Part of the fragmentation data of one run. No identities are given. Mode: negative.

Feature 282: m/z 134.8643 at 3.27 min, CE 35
<pre>
Peak: 61.9870, Intensity: 59
Peak: 134.8642, Intensity: 10000
</pre>

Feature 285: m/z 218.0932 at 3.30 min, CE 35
<pre>
Peak: 156.0559, Intensity: 1715
Peak: 160.8411, Intensity: 246
Peak: 172.0872, Intensity: 10000
Peak: 173.0905, Intensity: 774
</pre>

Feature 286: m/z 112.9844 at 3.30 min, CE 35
<pre>
Peak: 68.9944, Intensity: 10000
Peak: 112.9844, Intensity: 646
</pre>

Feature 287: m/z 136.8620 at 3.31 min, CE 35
<pre>
Peak: 54.9588, Intensity: 154
Peak: 62.0480, Intensity: 160
Peak: 62.0507, Intensity: 145
Peak: 71.9325, Intensity: 177
Peak: 91.9784, Intensity: 186
Peak: 136.8618, Intensity: 10000
</pre>

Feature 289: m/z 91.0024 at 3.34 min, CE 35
<pre>
Peak: 52.5112, Intensity: 3230
Peak: 55.5722, Intensity: 4458
Peak: 62.0560, Intensity: 4143
Peak: 62.0601, Intensity: 3972
Peak: 62.1728, Intensity: 4526
Peak: 73.5674, Intensity: 4150
Peak: 73.6999, Intensity: 4487
Peak: 87.7247, Intensity: 10000
Peak: 87.7276, Intensity: 8350
Peak: 88.7690, Intensity: 4175
</pre>

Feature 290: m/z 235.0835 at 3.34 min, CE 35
<pre>
Peak: 61.9870, Intensity: 10000
Peak: 75.9232, Intensity: 226
Peak: 81.0278, Intensity: 227
Peak: 91.8746, Intensity: 211
</pre>

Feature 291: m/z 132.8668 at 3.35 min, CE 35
<pre>
Peak: 132.8667, Intensity: 10000
</pre>

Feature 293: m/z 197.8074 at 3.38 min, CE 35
<pre>
Peak: 160.8412, Intensity: 3691
Peak: 162.8382, Intensity: 10000
Peak: 163.8385, Intensity: 214
Peak: 197.8073, Intensity: 8999
</pre>

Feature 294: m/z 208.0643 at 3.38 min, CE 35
<pre>
Peak: 94.0004, Intensity: 234
Peak: 116.8610, Intensity: 215
Peak: 118.9914, Intensity: 415
Peak: 156.0559, Intensity: 1482
Peak: 157.8620, Intensity: 487
Peak: 159.8592, Intensity: 699
Peak: 162.8382, Intensity: 399
Peak: 172.0872, Intensity: 10000
Peak: 173.0905, Intensity: 875
</pre>

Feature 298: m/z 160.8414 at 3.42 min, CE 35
<pre>
Peak: 54.9735, Intensity: 149
Peak: 56.0858, Intensity: 129
Peak: 81.0299, Intensity: 164
Peak: 81.1152, Intensity: 147
Peak: 85.9198, Intensity: 152
Peak: 91.8755, Intensity: 321
Peak: 103.9054, Intensity: 187
Peak: 125.8986, Intensity: 235
Peak: 155.9836, Intensity: 154
Peak: 160.8412, Intensity: 10000
</pre>

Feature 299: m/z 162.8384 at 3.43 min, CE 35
<pre>
Peak: 61.9219, Intensity: 164
Peak: 62.0481, Intensity: 183
Peak: 77.0234, Intensity: 171
Peak: 90.9788, Intensity: 153
Peak: 109.9279, Intensity: 171
Peak: 118.9914, Intensity: 4404
Peak: 128.9923, Intensity: 186
Peak: 138.9610, Intensity: 188
Peak: 149.1406, Intensity: 190
Peak: 162.8382, Intensity: 10000
</pre>

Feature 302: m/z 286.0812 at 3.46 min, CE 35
<pre>
Peak: 68.9944, Intensity: 7646
Peak: 112.9844, Intensity: 10000
</pre>

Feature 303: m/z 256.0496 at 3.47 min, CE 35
<pre>
Peak: 82.9529, Intensity: 10000
Peak: 219.8455, Intensity: 253
</pre>

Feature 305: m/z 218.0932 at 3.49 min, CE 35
<pre>
Peak: 91.8755, Intensity: 408
Peak: 156.0558, Intensity: 2119
Peak: 160.8413, Intensity: 374
Peak: 172.0872, Intensity: 10000
Peak: 173.0906, Intensity: 712
</pre>

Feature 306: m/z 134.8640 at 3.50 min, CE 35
<pre>
Peak: 61.9870, Intensity: 76
Peak: 134.8642, Intensity: 10000
</pre>

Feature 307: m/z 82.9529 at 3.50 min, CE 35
<pre>
Peak: 66.9579, Intensity: 591
Peak: 82.9528, Intensity: 10000
</pre>

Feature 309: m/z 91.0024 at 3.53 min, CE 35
<pre>
Peak: 57.0451, Intensity: 9937
Peak: 62.9615, Intensity: 9404
Peak: 67.0571, Intensity: 10000
Peak: 68.0401, Intensity: 9409
</pre>

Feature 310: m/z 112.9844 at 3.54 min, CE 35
<pre>
Peak: 68.9944, Intensity: 10000
Peak: 112.9844, Intensity: 632
</pre>

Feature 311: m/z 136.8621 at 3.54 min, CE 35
<pre>
Peak: 54.0039, Intensity: 92
Peak: 61.9218, Intensity: 97
Peak: 83.0527, Intensity: 113
Peak: 93.8860, Intensity: 110
Peak: 93.9422, Intensity: 116
Peak: 94.0219, Intensity: 125
Peak: 109.9548, Intensity: 107
Peak: 112.9180, Intensity: 108
Peak: 136.8618, Intensity: 10000
</pre>

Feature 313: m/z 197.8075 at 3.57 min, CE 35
<pre>
Peak: 160.8412, Intensity: 3640
Peak: 162.8382, Intensity: 10000
Peak: 197.8073, Intensity: 8110
</pre>

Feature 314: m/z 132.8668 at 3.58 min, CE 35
<pre>
Peak: 132.8667, Intensity: 10000
</pre>

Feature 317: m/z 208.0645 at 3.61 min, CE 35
<pre>
Peak: 156.0558, Intensity: 1042
Peak: 157.8622, Intensity: 332
Peak: 159.8592, Intensity: 526
Peak: 163.8463, Intensity: 316
Peak: 172.0872, Intensity: 10000
Peak: 173.0906, Intensity: 851
</pre>

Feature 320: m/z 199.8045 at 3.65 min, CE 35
<pre>
Peak: 162.8383, Intensity: 10000
Peak: 163.8388, Intensity: 265
Peak: 164.8353, Intensity: 8794
Peak: 165.8358, Intensity: 251
Peak: 199.8044, Intensity: 9639
</pre>

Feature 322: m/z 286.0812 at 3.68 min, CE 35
<pre>
Peak: 68.9944, Intensity: 6719
Peak: 112.9844, Intensity: 10000
</pre>

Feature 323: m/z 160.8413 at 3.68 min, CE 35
<pre>
Peak: 87.7273, Intensity: 152
Peak: 94.0066, Intensity: 61
Peak: 160.8412, Intensity: 10000
</pre>

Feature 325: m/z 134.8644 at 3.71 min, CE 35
<pre>
Peak: 91.8761, Intensity: 64
Peak: 134.8643, Intensity: 10000
</pre>

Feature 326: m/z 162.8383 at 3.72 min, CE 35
<pre>
Peak: 51.0029, Intensity: 238
Peak: 80.9025, Intensity: 280
Peak: 91.8761, Intensity: 356
Peak: 93.9488, Intensity: 311
Peak: 110.0927, Intensity: 299
Peak: 118.9915, Intensity: 5444
Peak: 162.8383, Intensity: 10000
</pre>

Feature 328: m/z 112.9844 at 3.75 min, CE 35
<pre>
Peak: 68.9944, Intensity: 10000
Peak: 112.9845, Intensity: 612
</pre>

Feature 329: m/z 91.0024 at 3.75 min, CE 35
<pre>
Peak: 54.1570, Intensity: 7212
Peak: 58.4046, Intensity: 6914
Peak: 67.8630, Intensity: 8350
Peak: 69.6702, Intensity: 8584
Peak: 70.4238, Intensity: 7095
Peak: 71.2675, Intensity: 6890
Peak: 72.6973, Intensity: 7256
Peak: 79.8859, Intensity: 8960
Peak: 87.7215, Intensity: 10000
</pre>

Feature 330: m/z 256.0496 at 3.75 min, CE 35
<pre>
Peak: 82.9528, Intensity: 10000
</pre>

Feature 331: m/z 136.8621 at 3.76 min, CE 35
<pre>
Peak: 54.9642, Intensity: 51
Peak: 80.9961, Intensity: 58
Peak: 89.0974, Intensity: 60
Peak: 118.9681, Intensity: 62
Peak: 134.9692, Intensity: 68
Peak: 136.8618, Intensity: 10000
</pre>

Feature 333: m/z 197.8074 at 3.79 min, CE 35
<pre>
Peak: 160.8412, Intensity: 3752
Peak: 162.8382, Intensity: 10000
Peak: 197.8073, Intensity: 7603
</pre>

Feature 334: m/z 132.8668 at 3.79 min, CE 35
<pre>
Peak: 91.8744, Intensity: 52
Peak: 91.8768, Intensity: 57
Peak: 132.8668, Intensity: 10000
</pre>

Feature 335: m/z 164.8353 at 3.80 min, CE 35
<pre>
Peak: 59.0402, Intensity: 149
Peak: 62.0448, Intensity: 185
Peak: 63.0045, Intensity: 574
Peak: 90.9995, Intensity: 774
Peak: 112.8475, Intensity: 173
Peak: 158.9221, Intensity: 214
Peak: 159.0955, Intensity: 220
Peak: 164.8353, Intensity: 10000
</pre>

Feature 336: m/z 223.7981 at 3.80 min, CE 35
<pre>
Peak: 66.9287, Intensity: 527
Peak: 91.8768, Intensity: 534
Peak: 94.1183, Intensity: 546
Peak: 94.1216, Intensity: 506
Peak: 123.9010, Intensity: 10000
Peak: 125.8988, Intensity: 8330
Peak: 125.9260, Intensity: 519
Peak: 147.9918, Intensity: 531
Peak: 174.0349, Intensity: 499
Peak: 223.7981, Intensity: 4500
</pre>

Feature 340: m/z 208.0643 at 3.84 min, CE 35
<pre>
Peak: 156.0558, Intensity: 1207
Peak: 157.8621, Intensity: 482
Peak: 159.8593, Intensity: 793
Peak: 162.8383, Intensity: 378
Peak: 163.8461, Intensity: 278
Peak: 172.0872, Intensity: 10000
Peak: 173.0905, Intensity: 725
</pre>

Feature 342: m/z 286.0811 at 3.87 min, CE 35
<pre>
Peak: 68.9944, Intensity: 7798
Peak: 112.9844, Intensity: 10000
</pre>

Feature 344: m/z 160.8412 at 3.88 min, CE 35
<pre>
Peak: 54.9902, Intensity: 149
Peak: 62.0600, Intensity: 148
Peak: 65.0936, Intensity: 137
Peak: 81.0420, Intensity: 180
Peak: 81.0646, Intensity: 159
Peak: 110.0789, Intensity: 137
Peak: 125.8986, Intensity: 128
Peak: 144.1299, Intensity: 140
Peak: 159.0016, Intensity: 149
Peak: 160.8412, Intensity: 10000
</pre>

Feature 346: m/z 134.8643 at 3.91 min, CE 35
<pre>
Peak: 134.8642, Intensity: 10000
</pre>

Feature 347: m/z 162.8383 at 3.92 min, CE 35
<pre>
Peak: 55.0200, Intensity: 156
Peak: 57.8956, Intensity: 140
Peak: 62.0516, Intensity: 156
Peak: 91.8760, Intensity: 381
Peak: 118.9914, Intensity: 1705
Peak: 162.8382, Intensity: 10000
</pre>

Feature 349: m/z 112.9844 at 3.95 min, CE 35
<pre>
Peak: 68.9944, Intensity: 10000
Peak: 112.9844, Intensity: 544
</pre>

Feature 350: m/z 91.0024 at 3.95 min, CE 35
<pre>
Peak: 50.1966, Intensity: 4541
Peak: 55.0559, Intensity: 5615
Peak: 60.2902, Intensity: 5405
Peak: 63.2581, Intensity: 5229
Peak: 65.4596, Intensity: 5083
Peak: 67.9423, Intensity: 4749
Peak: 70.5226, Intensity: 4902
Peak: 87.7227, Intensity: 10000
</pre>

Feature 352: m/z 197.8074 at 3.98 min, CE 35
<pre>
Peak: 160.8412, Intensity: 3645
Peak: 162.8383, Intensity: 10000
Peak: 163.8386, Intensity: 216
Peak: 197.8074, Intensity: 7876
</pre>

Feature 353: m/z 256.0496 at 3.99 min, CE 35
<pre>
Peak: 82.9528, Intensity: 10000
Peak: 219.8450, Intensity: 242
</pre>

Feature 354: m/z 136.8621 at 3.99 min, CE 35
<pre>
Peak: 50.0021, Intensity: 110
Peak: 51.9657, Intensity: 123
Peak: 57.8916, Intensity: 120
Peak: 99.0269, Intensity: 155
Peak: 131.1449, Intensity: 149
Peak: 136.8618, Intensity: 10000
</pre>

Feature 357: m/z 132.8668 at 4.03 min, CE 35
<pre>
Peak: 132.8668, Intensity: 10000
</pre>

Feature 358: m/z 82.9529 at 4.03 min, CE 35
<pre>
Peak: 66.9579, Intensity: 621
Peak: 82.9529, Intensity: 10000
</pre>

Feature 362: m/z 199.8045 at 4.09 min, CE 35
<pre>
Peak: 162.8383, Intensity: 8770
Peak: 164.8353, Intensity: 7754
Peak: 199.8044, Intensity: 10000
</pre>

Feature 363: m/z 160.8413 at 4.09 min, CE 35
<pre>
Peak: 54.9768, Intensity: 62
Peak: 54.9784, Intensity: 50
Peak: 61.9870, Intensity: 58
Peak: 62.0348, Intensity: 64
Peak: 80.0240, Intensity: 55
Peak: 98.0563, Intensity: 58
Peak: 140.9275, Intensity: 76
Peak: 157.8629, Intensity: 79
Peak: 158.8970, Intensity: 65
Peak: 160.8412, Intensity: 10000
</pre>

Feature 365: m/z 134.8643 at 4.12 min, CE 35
<pre>
Peak: 91.8757, Intensity: 66
Peak: 134.8642, Intensity: 10000
</pre>

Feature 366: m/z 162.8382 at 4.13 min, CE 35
<pre>
Peak: 54.9034, Intensity: 108
Peak: 62.0459, Intensity: 132
Peak: 62.0475, Intensity: 109
Peak: 87.0513, Intensity: 112
Peak: 89.1056, Intensity: 118
Peak: 91.8770, Intensity: 140
Peak: 118.9915, Intensity: 1393
Peak: 159.1296, Intensity: 137
Peak: 162.8382, Intensity: 10000
</pre>

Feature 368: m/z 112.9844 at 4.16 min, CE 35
<pre>
Peak: 68.9944, Intensity: 10000
Peak: 112.9844, Intensity: 605
</pre>

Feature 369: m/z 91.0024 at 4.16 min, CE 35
<pre>
Peak: 51.7424, Intensity: 3743
Peak: 52.3930, Intensity: 3777
Peak: 58.2659, Intensity: 3940
Peak: 70.5964, Intensity: 3660
Peak: 78.7174, Intensity: 3950
Peak: 79.0940, Intensity: 4241
Peak: 79.3129, Intensity: 3845
Peak: 81.2153, Intensity: 3901
Peak: 87.7290, Intensity: 5864
Peak: 87.7315, Intensity: 10000
</pre>

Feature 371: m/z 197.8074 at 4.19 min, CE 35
<pre>
Peak: 160.8412, Intensity: 3911
Peak: 162.8383, Intensity: 10000
Peak: 163.8388, Intensity: 275
Peak: 197.8074, Intensity: 6587
</pre>

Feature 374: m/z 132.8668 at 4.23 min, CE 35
<pre>
Peak: 54.9756, Intensity: 56
Peak: 91.8758, Intensity: 57
Peak: 132.8667, Intensity: 10000
</pre>

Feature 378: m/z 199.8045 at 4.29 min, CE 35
<pre>
Peak: 162.8382, Intensity: 10000
Peak: 164.8353, Intensity: 9072
Peak: 199.8044, Intensity: 9106
</pre>

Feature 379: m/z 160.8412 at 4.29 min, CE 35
<pre>
Peak: 55.0512, Intensity: 71
Peak: 79.0049, Intensity: 64
Peak: 91.8757, Intensity: 82
Peak: 125.8983, Intensity: 84
Peak: 158.8140, Intensity: 92
Peak: 158.8598, Intensity: 87
Peak: 160.8411, Intensity: 10000
</pre>

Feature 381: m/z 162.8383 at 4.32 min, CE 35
<pre>
Peak: 62.0160, Intensity: 69
Peak: 71.8788, Intensity: 78
Peak: 76.9809, Intensity: 81
Peak: 118.9914, Intensity: 249
Peak: 162.8382, Intensity: 10000
</pre>

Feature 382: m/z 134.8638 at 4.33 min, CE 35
<pre>
Peak: 65.9488, Intensity: 62
Peak: 91.8765, Intensity: 87
Peak: 92.0234, Intensity: 66
Peak: 134.8643, Intensity: 10000
</pre>

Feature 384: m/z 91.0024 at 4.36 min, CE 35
<pre>
Peak: 53.6096, Intensity: 3506
Peak: 68.9730, Intensity: 4038
Peak: 70.3168, Intensity: 3486
Peak: 70.4305, Intensity: 3508
Peak: 71.4602, Intensity: 3474
Peak: 72.2266, Intensity: 3540
Peak: 74.1870, Intensity: 3916
Peak: 86.2685, Intensity: 4451
Peak: 87.7166, Intensity: 5845
Peak: 87.7213, Intensity: 10000
</pre>

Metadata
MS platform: Thermo Q Exactive Orbitrap
Sample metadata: method: HILIC, negative ion mode; run type: blank
Study: Metabolomic analysis of Axon Regeneration in Xenopus laevis Tectum
